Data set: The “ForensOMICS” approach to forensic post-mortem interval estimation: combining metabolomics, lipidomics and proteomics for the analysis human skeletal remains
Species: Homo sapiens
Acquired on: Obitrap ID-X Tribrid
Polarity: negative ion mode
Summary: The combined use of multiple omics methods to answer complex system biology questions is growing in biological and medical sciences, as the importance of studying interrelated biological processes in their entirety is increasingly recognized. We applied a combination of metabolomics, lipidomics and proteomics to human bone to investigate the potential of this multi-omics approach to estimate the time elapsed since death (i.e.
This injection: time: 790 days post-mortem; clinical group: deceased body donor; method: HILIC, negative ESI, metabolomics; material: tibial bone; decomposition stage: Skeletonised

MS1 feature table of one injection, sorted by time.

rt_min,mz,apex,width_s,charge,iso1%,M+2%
9.41,488.890,2.8e4,11,-,-,-
9.41,720.612,2.4e4,4,-,-,-
9.41,716.620,2.3e4,4,-,-,-
9.41,886.460,2.3e4,6,-,-,-
9.42,875.689,6.3e4,9,1,68,-
9.42,527.483,6.2e4,5,-,-,-
9.42,714.415,4.5e4,13,-,-,-
9.42,468.895,2.5e4,23,-,-,-
9.42,700.794,2.3e4,8,-,-,-
9.43,803.592,5.8e4,8,-,-,-
9.43,776.811,4.7e4,21,-,-,-
9.43,830.669,4.1e4,4,-,-,-
9.43,813.677,2.6e4,4,-,-,-
9.43,854.827,2.3e4,5,-,-,-
9.44,524.038,1.0e5,3,-,-,-
9.44,530.886,9.1e4,3,-,-,-
9.44,358.859,3.2e4,26,-,-,-
9.44,525.030,3.2e4,3,-,-,-
9.44,636.821,3.0e4,26,-,-,-
9.44,624.863,2.9e4,13,-,-,-
9.44,556.877,2.6e4,34,-,-,-
9.45,770.794,3.1e4,17,-,-,-
9.45,772.374,2.3e4,13,-,-,-
9.46,645.852,2.5e4,12,-,-,-
9.47,730.612,3.6e4,8,-,-,-
9.47,566.901,3.3e4,26,-,-,-
9.47,1045.755,3.0e4,3,-,-,-
9.47,608.320,2.9e4,47,-,-,-
9.48,656.573,5.7e4,11,-,-,-
9.48,500.849,3.0e4,37,-,-,-
9.48,426.846,2.5e4,16,-,-,-
9.48,710.823,2.4e4,14,-,-,-
9.48,432.864,2.3e4,3,-,-,-
9.48,684.508,2.3e4,25,-,-,-
9.49,958.715,2.8e4,9,-,-,-
9.50,824.609,4.8e4,7,-,-,-
9.50,879.552,3.5e4,7,-,-,-
9.50,674.394,2.8e4,21,-,-,-
9.50,739.621,2.3e4,3,-,-,-
9.51,874.696,9.8e4,5,-,-,-
9.51,1076.695,5.6e4,5,-,-,-
9.51,657.576,9.5e4,6,1,35,-
9.51,1154.711,8.6e4,5,1,99,-
9.51,778.615,8.3e4,5,1,41,-
9.51,704.617,7.0e4,5,1,42,-
9.51,740.637,4.6e4,4,-,-,-
9.51,790.476,3.1e4,9,-,-,-
9.51,729.621,2.9e4,2,-,-,-
9.51,997.683,2.8e4,6,-,-,-
9.51,1144.683,2.7e4,3,-,-,-
9.52,445.258,8.8e4,125,-,-,-
9.52,910.659,7.0e4,5,1,84,-
9.52,972.732,4.9e4,5,1,93,-
9.52,1148.695,4.4e4,4,1,56,-
9.52,444.890,2.9e4,8,-,-,-
9.52,852.604,2.8e4,19,1,85,-
9.52,364.876,2.4e4,30,-,-,-
9.52,978.644,2.3e4,4,-,-,-
9.52,908.641,2.2e4,4,-,-,-
9.52,962.630,2.2e4,5,-,-,-
9.53,834.649,6.7e4,8,-,-,-
9.53,919.597,6.4e4,29,-,-,-
9.53,693.621,5.8e4,9,1,33,-
9.53,1077.699,3.4e4,5,1,71,-
9.53,921.596,3.2e4,16,-,-,-
9.53,359.261,2.9e4,26,-,-,-
9.53,809.625,2.8e4,29,-,-,-
9.53,607.324,2.8e4,4,-,-,-
9.53,550.859,2.7e4,9,-,-,-
9.53,782.570,2.5e4,10,-,-,-
9.53,900.627,2.4e4,7,-,-,-
9.54,698.584,1.0e5,5,1,66,-
9.54,752.600,6.2e4,4,1,47,-
9.54,725.602,3.7e4,5,-,-,-
9.54,700.411,2.6e4,21,-,-,-
9.54,776.600,2.3e4,6,-,-,-
9.55,746.590,1.1e5,6,1,63,21
9.55,792.578,1.1e5,5,1,68,-
9.55,798.592,9.7e4,9,1,64,-
9.55,618.846,2.6e4,4,-,-,-
9.55,761.524,2.3e4,9,-,-,-
9.56,627.558,5.9e4,5,1,55,34
9.56,847.684,3.3e4,5,1,63,-
9.56,712.523,2.8e4,3,-,-,-
9.56,542.432,2.4e4,4,-,-,-
9.57,712.836,8.6e4,33,-,-,-
9.57,841.565,5.7e4,70,-,-,-
9.57,683.505,5.2e4,12,-,-,-
9.57,944.621,3.9e4,9,-,-,-
9.57,848.810,3.5e4,25,-,-,-
9.57,753.508,3.0e4,6,-,-,-
9.57,714.521,2.8e4,3,-,-,-
9.57,632.347,2.3e4,5,-,-,-
9.57,501.145,2.3e4,6,-,-,-
9.57,766.782,2.3e4,4,-,-,-
9.58,857.674,4.2e4,6,1,57,-
9.58,630.807,3.5e4,17,-,-,-
9.58,953.690,3.0e4,6,-,-,-
9.58,850.596,2.5e4,2,-,-,-
9.59,672.570,1.2e5,5,1,43,-
9.59,743.614,4.8e4,5,-,-,-
9.59,858.572,3.6e4,12,-,-,-
9.59,721.609,2.8e4,10,-,-,-
9.60,731.613,8.4e4,4,1,47,-
9.60,694.589,6.5e4,8,-,-,-
9.60,962.631,2.3e4,5,-,-,-
9.61,782.611,8.1e4,5,1,42,-
9.61,668.612,4.3e4,5,1,41,-
9.61,688.505,2.8e4,5,-,-,-
9.62,719.566,5.9e4,30,-,-,-
9.62,794.610,5.1e4,5,-,-,-
9.62,842.564,3.4e4,17,-,-,-
9.62,1120.886,2.5e4,7,-,-,-
9.63,974.666,3.7e4,9,-,-,-
9.63,601.376,2.6e4,23,-,-,-
9.64,1047.604,3.0e4,5,-,-,-
9.64,911.652,2.9e4,4,-,-,-
9.65,1131.636,9.8e4,6,1,52,26
9.65,1053.620,6.4e4,6,-,-,-
9.65,907.618,2.4e4,5,-,-,-
9.65,1189.595,2.3e4,7,-,-,-
9.65,832.450,2.2e4,15,-,-,-
9.66,872.680,1.1e5,5,1,57,-
9.66,1125.619,9.7e4,6,1,67,-
9.66,985.633,8.9e4,6,1,64,48
9.66,1193.606,6.9e4,6,1,46,-
9.66,1121.608,4.9e4,5,1,61,35
9.66,876.678,4.4e4,6,-,-,-
9.66,1115.591,3.6e4,5,-,-,-
9.66,946.651,3.4e4,21,-,-,-
9.66,862.650,3.2e4,6,-,-,-
9.66,944.663,3.2e4,4,-,-,-
9.66,583.213,2.7e4,25,-,-,-
9.66,939.628,2.6e4,14,-,-,-
9.66,715.413,2.4e4,8,-,-,-
9.66,1117.590,2.4e4,3,-,-,-
9.66,758.463,2.2e4,5,-,-,-
9.67,704.619,4.3e4,5,1,53,-
9.67,1183.578,3.1e4,5,-,-,-
9.67,943.648,2.7e4,5,-,-,-
9.67,1048.609,2.3e4,4,-,-,-
9.68,973.664,7.3e4,9,-,-,-
9.68,852.661,5.0e4,5,-,-,-
9.68,1054.623,3.7e4,5,1,75,-
9.68,1041.653,2.8e4,6,-,-,-
9.68,987.694,2.3e4,16,-,-,-
9.69,729.544,8.7e4,5,-,-,-
9.69,1199.624,3.1e4,6,-,-,-
9.69,916.670,3.1e4,8,-,-,-
9.70,712.643,8.9e4,5,1,50,-
9.70,1020.753,4.2e4,4,1,50,-
9.70,759.613,2.8e4,16,-,-,-
9.70,377.294,2.3e4,6,-,-,-
9.71,826.636,6.3e4,5,1,57,-
9.71,839.620,4.7e4,4,-,-,-
9.71,1088.744,2.3e4,5,-,-,-
9.71,879.553,2.3e4,5,-,-,-
9.72,775.639,4.5e4,4,1,48,-
9.72,730.549,3.6e4,5,-,-,-
9.72,884.601,2.7e4,6,-,-,-
9.74,719.614,2.9e4,4,-,-,-
9.74,496.831,2.3e4,6,-,-,-
9.75,789.475,3.1e4,12,-,-,-
9.75,962.630,2.7e4,7,-,-,-
9.75,441.891,2.3e4,5,-,-,-
9.76,869.630,7.9e4,12,-,-,-
9.76,694.538,3.2e4,31,-,-,-
9.76,714.841,3.1e4,38,-,-,-
9.76,556.875,2.8e4,11,-,-,-
9.76,979.760,2.4e4,10,-,-,-
9.77,921.595,4.0e4,7,-,-,-
9.77,377.300,3.7e4,15,-,-,-
9.77,776.811,3.5e4,10,-,-,-
9.77,903.600,3.5e4,16,-,-,-
9.77,855.558,2.6e4,23,-,-,-
9.77,937.699,2.4e4,9,-,-,-
9.77,564.819,2.3e4,7,-,-,-
9.78,808.624,1.0e5,20,-,-,-
9.78,759.522,1.0e5,74,-,-,-
9.78,681.506,9.7e4,49,-,-,-
9.78,868.633,8.8e4,21,-,-,-
9.78,756.546,8.2e4,32,-,-,-
9.78,754.655,6.9e4,5,1,48,-
9.78,744.627,6.7e4,4,-,-,-
9.78,827.584,6.5e4,9,-,-,-
9.78,830.535,5.4e4,12,-,-,-
9.78,606.322,5.3e4,10,1,45,-
9.78,878.554,4.6e4,9,-,-,-
9.78,1060.828,4.5e4,13,-,-,-
9.78,911.677,4.3e4,10,1,47,-
9.78,895.652,4.0e4,8,-,-,-
9.78,1032.752,3.6e4,4,-,-,-
9.78,902.575,3.5e4,6,-,-,-
9.78,722.406,3.3e4,8,1,47,-
9.78,630.808,3.1e4,10,-,-,-
9.78,767.577,2.8e4,6,-,-,-
9.78,782.570,2.7e4,12,-,-,-
9.78,963.633,2.6e4,5,-,-,-
9.78,618.846,2.6e4,15,-,-,-
9.78,958.642,2.4e4,5,-,-,-
